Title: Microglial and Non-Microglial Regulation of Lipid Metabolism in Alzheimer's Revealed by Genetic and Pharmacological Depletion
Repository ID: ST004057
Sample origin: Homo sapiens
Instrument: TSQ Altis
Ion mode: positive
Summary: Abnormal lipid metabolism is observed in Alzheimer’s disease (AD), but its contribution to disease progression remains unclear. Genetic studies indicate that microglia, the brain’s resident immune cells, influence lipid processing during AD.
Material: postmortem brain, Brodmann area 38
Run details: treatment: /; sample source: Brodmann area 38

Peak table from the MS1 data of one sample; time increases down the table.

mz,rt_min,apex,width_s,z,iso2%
864.7,6.44,5.5e5,3,1,-
636.1,6.44,4.5e5,4,-,-
618.2,6.44,3.9e5,10,-,-
649.9,6.45,6.2e5,9,-,-
857.1,6.45,4.0e5,7,-,-
692.3,6.47,9.2e5,10,-,-
660.9,6.47,5.7e5,17,-,-
633.2,6.47,5.3e5,15,-,-
762.9,6.47,4.9e5,7,-,-
616.9,6.47,4.5e5,6,-,-
643.8,6.47,3.9e5,6,-,-
811.8,6.47,3.8e5,9,-,-
645.8,6.48,6.1e5,21,-,-
612.9,6.48,5.1e5,4,-,-
659.2,6.48,4.7e5,10,-,-
707.6,6.48,4.2e5,33,-,-
753.3,6.49,7.8e5,12,-,-
734.3,6.49,5.3e5,6,-,-
690.8,6.49,5.1e5,14,-,-
610.3,6.49,3.8e5,8,-,-
627.9,6.49,3.8e5,53,-,-
625.4,6.51,9.3e5,81,-,-
617.3,6.51,6.3e5,55,-,-
729.2,6.51,4.5e5,7,-,-
614.0,6.51,4.0e5,19,-,-
762.6,6.52,8.9e5,34,-,-
634.2,6.52,7.0e5,30,-,-
653.8,6.52,6.3e5,22,-,-
733.5,6.53,8.0e5,7,-,-
634.9,6.53,7.7e5,9,-,-
693.6,6.53,7.2e5,37,-,-
709.3,6.53,5.6e5,5,-,-
719.6,6.53,5.2e5,7,-,-
637.6,6.53,4.4e5,4,-,-
607.9,6.53,4.1e5,17,-,-
742.3,6.53,4.0e5,7,-,-
638.5,6.55,8.9e5,28,-,-
758.8,6.55,5.6e5,6,-,-
662.4,6.55,5.6e5,26,-,-
927.8,6.55,4.1e5,29,1,-
728.6,6.56,1.1e6,9,-,-
695.9,6.56,8.2e5,12,-,-
644.6,6.56,5.5e5,22,-,-
625.3,6.57,9.8e5,13,-,-
706.5,6.57,5.1e5,18,-,-
624.2,6.57,4.9e5,16,-,-
665.6,6.57,4.5e5,8,-,-
901.6,6.57,4.3e5,27,-,-
898.7,6.57,4.3e5,28,-,-
851.7,6.57,3.8e5,13,-,-
669.9,6.59,8.8e5,8,-,-
733.0,6.59,7.0e5,22,-,-
753.6,6.59,6.3e5,17,-,-
636.6,6.59,5.6e5,21,-,-
699.7,6.59,5.5e5,17,-,-
705.6,6.59,5.1e5,8,-,-
777.1,6.59,4.6e5,9,-,-
672.8,6.59,4.0e5,6,-,-
829.6,6.60,8.7e5,3,-,-
649.7,6.60,6.5e5,6,-,-
649.1,6.60,6.4e5,9,-,-
828.0,6.60,5.2e5,9,-,-
657.2,6.60,4.7e5,22,-,-
624.6,6.60,4.0e5,4,-,-
638.8,6.61,7.8e5,9,1,-
687.0,6.61,6.3e5,9,-,-
685.8,6.61,5.9e5,11,-,-
660.2,6.61,5.1e5,9,-,-
804.9,6.61,3.8e5,10,-,-
666.7,6.63,7.1e5,17,-,-
718.5,6.63,6.3e5,27,-,-
722.3,6.63,5.6e5,15,-,-
606.4,6.64,1.1e6,53,-,-
699.0,6.64,7.6e5,23,-,-
609.7,6.64,5.8e5,8,-,-
704.7,6.64,5.1e5,9,-,-
822.9,6.64,4.8e5,6,-,-
667.1,6.64,4.1e5,5,-,-
606.0,6.65,5.9e5,15,-,-
617.0,6.65,5.8e5,20,-,-
647.9,6.65,5.4e5,22,-,-
629.1,6.65,5.0e5,16,-,-
876.2,6.65,4.1e5,6,-,-
701.1,6.65,4.0e5,6,-,-
709.5,6.67,5.8e5,10,-,-
631.0,6.67,5.6e5,16,-,-
802.6,6.68,8.1e5,23,-,-
784.2,6.68,4.7e5,5,-,-
725.1,6.69,1.2e6,22,-,-
758.7,6.69,6.7e5,6,-,-
750.4,6.69,5.1e5,13,-,-
676.8,6.69,4.2e5,24,-,-
640.8,6.71,4.5e5,10,-,-
611.6,6.71,4.0e5,11,-,-
757.7,6.72,8.2e5,47,-,-
651.9,6.72,8.0e5,12,-,-
735.4,6.72,6.9e5,11,-,-
684.1,6.72,6.7e5,8,-,-
797.2,6.73,5.5e5,5,-,-
747.1,6.73,5.5e5,19,-,-
604.2,6.73,3.7e5,11,-,-
665.1,6.75,7.9e5,25,-,-
743.5,6.75,6.7e5,32,-,-
964.5,6.75,6.0e5,6,-,-
697.2,6.75,4.6e5,7,-,-
691.6,6.75,4.3e5,7,-,-
698.0,6.75,4.0e5,13,-,-
666.9,6.76,8.7e5,6,-,-
971.4,6.76,5.3e5,14,-,-
786.0,6.76,4.6e5,17,-,-
846.2,6.76,4.4e5,14,-,-
669.7,6.77,1.1e6,13,-,-
671.5,6.77,6.6e5,14,1,-
696.7,6.77,4.8e5,5,-,-
629.1,6.77,4.7e5,10,-,-
831.4,6.77,4.3e5,6,-,-
726.4,6.77,4.2e5,7,-,-
691.1,6.79,6.9e5,22,-,-
763.1,6.79,6.1e5,6,-,-
661.2,6.79,4.9e5,10,-,-
721.9,6.79,4.4e5,12,-,-
725.8,6.79,4.2e5,7,-,-
714.6,6.79,4.1e5,14,-,-
732.2,6.79,3.9e5,16,-,-
749.4,6.80,5.4e5,27,-,-
812.9,6.80,4.9e5,6,-,-
649.0,6.80,3.9e5,6,-,-
715.6,6.81,5.9e5,10,-,-
668.4,6.81,4.4e5,22,-,-
615.3,6.81,4.2e5,10,-,-
851.7,6.81,4.0e5,17,-,-
647.1,6.83,6.8e5,13,-,-
762.2,6.83,4.8e5,6,-,-
677.1,6.83,4.1e5,11,-,-
689.5,6.84,8.4e5,5,-,-
659.0,6.84,4.2e5,10,-,-
777.9,6.84,4.2e5,9,-,-
779.4,6.85,7.0e5,12,-,-
631.3,6.85,6.9e5,10,-,-
699.7,6.85,5.8e5,9,-,-
728.8,6.85,5.4e5,6,-,-
622.9,6.85,5.0e5,6,-,-
717.9,6.85,4.5e5,10,-,-
638.1,6.85,4.0e5,10,-,-
916.2,6.85,3.8e5,6,-,-
802.8,6.87,6.3e5,7,-,-
760.4,6.87,6.0e5,7,-,-
679.1,6.87,5.7e5,6,-,-
641.1,6.87,4.6e5,13,-,-
777.0,6.88,5.3e5,3,-,-
909.3,6.88,4.6e5,7,-,-
771.7,6.88,3.7e5,14,-,-
642.1,6.89,6.9e5,7,-,-
754.3,6.89,6.0e5,12,-,-
824.6,6.89,5.2e5,6,-,-
617.6,6.89,4.5e5,25,-,-
664.1,6.89,4.5e5,17,-,-
694.0,6.91,1.0e6,8,-,-
659.9,6.91,5.8e5,16,-,-
657.2,6.91,3.7e5,6,-,-
